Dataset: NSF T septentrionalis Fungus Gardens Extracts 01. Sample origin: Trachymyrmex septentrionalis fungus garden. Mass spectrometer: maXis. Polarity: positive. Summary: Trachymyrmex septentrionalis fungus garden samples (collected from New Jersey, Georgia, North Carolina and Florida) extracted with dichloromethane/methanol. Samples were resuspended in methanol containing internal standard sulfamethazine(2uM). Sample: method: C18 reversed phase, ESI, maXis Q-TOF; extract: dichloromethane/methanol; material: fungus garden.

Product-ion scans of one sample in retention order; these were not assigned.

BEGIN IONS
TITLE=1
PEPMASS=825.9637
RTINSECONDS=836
825.968 999
693.954 116
529.370 93
434.932 69
521.994 61
824.019 59
607.060 58
561.916 57
600.722 57
402.982 55
613.856 53
822.018 53
502.813 51
589.053 51
623.263 50
564.833 48
779.406 48
556.902 47
498.939 46
624.819 41
290.113 39
581.941 39
694.003 39
493.874 37
711.759 37
560.805 36
695.925 33
576.845 28
END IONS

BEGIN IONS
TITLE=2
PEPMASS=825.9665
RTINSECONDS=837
825.967 999
629.470 126
713.272 120
527.861 112
766.685 111
718.051 105
619.948 102
581.944 100
584.757 100
482.974 96
562.192 91
585.743 90
583.933 88
421.955 85
546.635 82
598.128 78
668.774 78
606.890 75
822.001 72
718.795 67
505.829 64
610.839 64
699.762 58
540.763 49
END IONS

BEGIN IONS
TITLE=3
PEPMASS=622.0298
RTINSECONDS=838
622.029 999
540.002 148
474.819 117
444.869 105
393.963 85
403.888 82
436.772 81
330.976 77
541.792 77
475.985 66
483.888 65
382.955 54
567.040 53
490.919 37
478.006 36
END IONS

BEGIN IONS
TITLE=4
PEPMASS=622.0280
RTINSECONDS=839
622.028 999
371.982 114
224.166 113
540.062 97
396.101 96
539.995 94
495.954 81
451.495 76
414.838 74
314.972 68
365.114 66
395.033 64
457.991 62
475.994 60
540.757 42
312.870 35
410.722 35
281.901 34
END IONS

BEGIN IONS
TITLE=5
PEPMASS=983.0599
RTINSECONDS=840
922.006 999
943.989 238
696.972 165
944.985 143
487.454 140
678.932 123
240.132 118
623.955 118
433.198 104
744.065 102
866.853 101
716.617 99
738.599 86
826.693 86
559.852 84
445.004 83
534.735 83
437.951 76
924.043 76
798.034 73
455.917 71
725.171 71
923.017 71
945.995 71
780.850 68
458.937 66
766.006 65
845.732 62
END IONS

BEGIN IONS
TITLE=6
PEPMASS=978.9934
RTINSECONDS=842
922.004 999
378.863 175
366.078 172
800.543 165
730.724 151
594.892 120
746.730 115
759.997 102
565.439 94
749.330 86
697.137 83
758.676 78
668.827 76
724.933 74
730.656 58
881.989 47
508.003 45
846.729 42
END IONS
